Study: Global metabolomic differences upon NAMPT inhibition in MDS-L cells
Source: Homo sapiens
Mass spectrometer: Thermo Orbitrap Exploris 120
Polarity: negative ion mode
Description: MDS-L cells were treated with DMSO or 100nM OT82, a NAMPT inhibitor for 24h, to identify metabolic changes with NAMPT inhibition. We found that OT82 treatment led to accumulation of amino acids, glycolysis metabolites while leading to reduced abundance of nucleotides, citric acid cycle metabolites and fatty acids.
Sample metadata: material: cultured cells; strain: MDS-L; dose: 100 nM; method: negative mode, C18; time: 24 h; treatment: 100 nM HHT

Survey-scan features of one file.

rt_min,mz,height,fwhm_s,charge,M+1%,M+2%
0.55,305.069,8.5e5,6,2,23,-
0.56,96.961,3.2e6,1,-,-,-
0.56,197.895,7.2e5,3,1,13,-
0.56,174.947,5.4e5,2,-,-,-
0.56,198.918,5.0e5,1,-,-,-
0.56,178.973,4.0e5,1,-,-,-
0.56,196.895,7.0e6,3,-,-,-
0.56,302.534,9.0e5,6,1,8,-
0.56,194.901,4.0e5,3,-,-,-
0.57,134.895,2.0e6,1,-,-,-
0.58,146.046,1.8e6,1,-,-,-
0.58,338.989,5.5e5,4,-,-,-
0.58,402.011,5.1e5,4,-,-,-
0.58,606.074,2.4e6,6,-,-,-
0.58,320.062,1.8e6,3,1,12,-
0.58,565.048,9.7e5,6,-,-,-
0.58,136.892,7.1e5,4,-,-,-
0.58,611.145,5.8e5,5,1,22,-
0.58,401.060,5.7e5,3,-,-,-
0.59,303.083,2.4e6,2,1,14,-
0.59,285.073,7.5e5,3,-,-,-
0.59,302.052,6.3e5,3,-,-,-
0.59,481.977,6.2e5,3,1,23,-
0.59,96.960,7.4e6,3,-,-,-
0.59,482.961,1.7e6,3,1,13,-
0.59,402.995,1.5e6,4,-,-,-
0.59,306.077,4.3e5,2,-,-,-
0.60,196.951,1.8e6,2,-,-,-
0.60,607.078,5.9e5,5,1,33,-
0.60,184.986,4.7e5,4,-,-,-
0.60,98.956,4.1e5,3,-,-,-
0.61,174.041,6.9e6,4,1,6,-
0.61,188.056,1.1e6,4,-,-,-
0.61,366.960,5.7e5,4,-,-,-
0.62,292.923,3.7e7,4,1,1,3
0.62,488.877,1.9e6,3,-,-,-
0.62,191.020,1.7e6,4,-,-,-
0.62,586.854,1.1e6,3,-,-,-
0.62,521.983,5.1e5,2,-,-,-
0.62,97.974,4.8e5,4,-,-,-
0.62,671.943,4.5e5,2,-,-,-
0.62,390.900,6.7e6,3,-,-,-
0.62,268.983,2.4e6,4,-,-,-
0.62,684.831,7.3e5,3,-,-,-
0.62,447.818,7.0e5,4,-,-,-
0.62,782.808,5.5e5,2,-,-,-
0.62,426.022,5.3e5,4,-,-,-
0.62,280.451,5.2e5,1,-,-,-
0.62,608.837,4.3e5,5,-,-,-
0.62,603.966,4.2e5,1,-,-,-
0.62,280.949,4.1e5,2,-,-,-
0.62,259.022,3.9e5,4,-,-,-
0.63,194.946,1.6e8,4,1,0,2
0.63,176.936,1.1e8,4,1,0,2
0.63,158.925,4.6e6,4,-,-,-
0.63,505.989,2.5e6,2,-,-,-
0.63,526.824,2.2e6,2,-,-,-
0.63,624.801,1.6e6,1,-,-,-
0.63,475.990,1.4e6,2,-,-,-
0.63,428.847,1.2e6,2,-,-,-
0.63,573.967,1.0e6,3,-,-,-
0.63,412.870,9.8e5,2,-,-,-
0.63,237.989,6.1e5,3,-,-,-
0.63,244.023,6.0e5,3,-,-,-
0.63,531.919,5.7e5,2,-,-,-
0.63,722.778,4.3e5,2,-,-,-
0.63,96.970,2.9e8,4,-,-,-
0.63,132.946,5.9e7,3,-,-,-
0.63,78.959,3.7e7,4,-,-,-
0.63,134.943,2.1e7,3,-,-,-
0.63,171.006,7.5e6,4,1,4,-
0.63,146.046,4.5e6,3,1,7,-
0.63,98.974,2.8e6,4,-,-,-
0.63,147.030,1.0e6,4,-,-,-
0.63,330.870,9.3e5,1,-,-,-
0.63,280.036,9.3e5,2,-,-,-
0.63,206.870,8.7e5,1,-,-,-
0.63,140.012,8.1e5,3,-,-,-
0.63,168.043,7.3e5,2,-,-,-
0.63,378.012,5.5e5,2,-,-,-
0.63,287.841,5.2e5,2,-,-,-
0.63,510.847,4.9e5,1,-,-,-
0.63,225.841,4.4e5,1,-,-,-
0.64,216.928,1.9e7,1,-,-,-
0.64,314.905,1.2e7,1,-,-,-
0.64,198.918,6.9e6,1,-,-,-
0.64,117.019,6.8e5,4,-,-,-
0.64,188.866,4.8e5,1,-,-,-
0.64,154.928,2.8e7,1,-,-,-
0.64,212.887,1.4e7,1,-,-,-
0.64,156.925,8.8e6,1,-,-,-
0.64,214.884,8.5e6,1,-,-,-
0.64,334.843,2.1e6,1,-,-,-
0.64,392.801,1.9e6,1,-,-,-
0.64,136.918,1.9e6,1,-,-,-
0.64,163.840,1.4e6,1,-,-,-
0.64,390.804,1.4e6,1,-,-,-
0.64,165.837,1.2e6,1,-,-,-
0.64,250.860,9.4e5,1,-,-,-
0.64,162.843,8.1e5,1,-,-,-
0.64,167.834,3.9e5,2,-,-,-
0.65,270.846,5.3e6,1,-,-,-
0.65,272.843,5.1e6,1,-,-,-
0.65,330.801,4.6e6,1,-,-,-
0.65,234.869,3.6e6,2,-,-,-
0.65,328.804,3.0e6,1,-,-,-
0.65,386.763,2.2e6,1,-,-,-
0.65,498.678,1.1e6,1,-,-,-
0.65,439.721,1.0e6,1,-,-,-
0.65,646.618,8.4e5,1,-,-,-
0.65,499.677,8.3e5,1,1,50,-
0.65,164.840,6.6e5,1,-,-,-
0.65,557.635,6.2e5,1,-,-,-
0.65,556.637,5.6e5,1,-,-,-
0.65,616.593,4.6e5,1,-,-,-
0.65,613.597,4.4e5,1,-,-,-
0.65,388.760,3.1e6,1,-,-,-
0.65,468.700,2.6e6,1,1,38,77
0.65,236.866,2.2e6,2,-,-,-
0.65,586.615,2.1e6,1,1,24,52
0.65,390.757,2.0e6,1,-,-,-
0.65,526.659,2.0e6,1,1,42,110
0.65,644.573,1.8e6,1,-,-,-
0.65,584.618,1.6e6,1,-,-,-
0.65,574.601,1.4e6,1,-,-,-
0.65,412.739,1.3e6,1,-,-,-
0.65,642.576,1.2e6,1,-,-,-
0.65,632.560,1.1e6,1,-,-,-
0.65,466.703,1.0e6,1,-,-,-
0.65,572.604,9.8e5,1,-,-,-
0.65,760.491,9.3e5,1,-,-,-
0.65,530.653,9.2e5,1,-,-,-
0.65,506.674,8.6e5,1,-,-,-
0.65,504.677,8.1e5,1,-,-,-
0.65,446.718,7.2e5,1,-,-,-
0.65,440.720,6.8e5,1,-,-,-
0.65,582.621,6.3e5,1,-,-,-
0.65,497.679,5.9e5,1,-,-,-
0.65,448.715,5.7e5,1,-,-,-
0.65,392.753,5.5e5,1,-,-,-
0.65,487.664,5.4e5,1,-,-,-
0.65,670.597,5.2e5,1,-,-,-
0.65,590.609,5.1e5,1,-,-,-
0.65,414.736,4.4e5,1,-,-,-
0.65,92.928,1.2e8,2,-,-,-
0.65,94.925,7.8e7,2,-,-,-
0.65,268.801,3.9e7,2,-,-,-
0.65,270.798,2.4e7,2,-,-,-
0.65,266.804,2.4e7,2,-,-,-
0.65,152.884,1.1e7,2,-,-,-
0.65,150.887,1.1e7,1,-,-,-
0.65,210.842,1.1e7,2,-,-,-
0.65,326.760,9.0e6,1,-,-,-
0.65,208.845,7.6e6,2,-,-,-
0.65,272.795,7.5e6,2,-,-,-
0.65,328.757,7.0e6,1,-,-,-
0.65,502.633,5.2e6,1,-,-,-
0.65,324.763,4.8e6,1,-,-,-
0.65,560.591,4.7e6,1,-,-,-
0.65,212.839,4.7e6,2,-,-,-
0.65,562.588,4.5e6,1,-,-,-
0.65,444.674,4.4e6,1,-,-,-
0.65,442.677,4.1e6,1,-,-,-
0.65,504.630,4.1e6,1,-,-,-
0.65,500.636,4.0e6,1,-,-,-
0.65,384.718,3.8e6,1,-,-,-
0.65,386.715,3.7e6,1,-,-,-
0.65,154.881,3.7e6,2,-,-,-
0.65,558.594,3.4e6,1,-,-,-
0.65,794.423,3.0e6,1,-,-,-
0.65,330.754,3.0e6,1,-,-,-
0.65,446.671,2.6e6,1,-,-,-
0.65,284.775,2.6e6,1,-,-,-
0.65,796.420,2.6e6,1,-,-,-
0.65,410.742,2.5e6,1,-,-,-
0.65,352.783,2.5e6,2,-,-,-
0.65,564.585,2.5e6,1,-,-,-
0.65,292.827,2.4e6,2,-,-,-
0.65,286.772,1.8e6,1,-,-,-
0.65,382.721,1.8e6,1,-,-,-
0.65,350.786,1.8e6,2,-,-,-
0.65,388.712,1.8e6,1,-,-,-
0.65,573.603,1.8e6,1,-,-,-
0.65,440.680,1.7e6,1,-,-,-
0.65,702.532,1.6e6,1,1,34,78
0.65,646.570,1.6e6,1,-,-,-
0.65,498.638,1.5e6,1,-,-,-
0.65,408.745,1.5e6,1,-,-,-
0.65,576.565,1.4e6,1,-,-,-
0.65,545.622,1.3e6,1,-,-,-
0.65,354.780,1.0e6,1,-,-,-
0.65,518.607,1.0e6,1,-,-,-
0.65,515.644,9.8e5,1,-,-,-
0.65,602.581,9.8e5,1,-,-,-
0.65,524.662,9.3e5,1,-,-,-
0.65,820.446,9.2e5,1,-,-,-
0.65,108.902,8.8e5,2,-,-,-
0.65,818.449,8.8e5,1,-,-,-
0.65,700.535,8.7e5,1,-,-,-
0.65,762.488,8.6e5,1,-,-,-
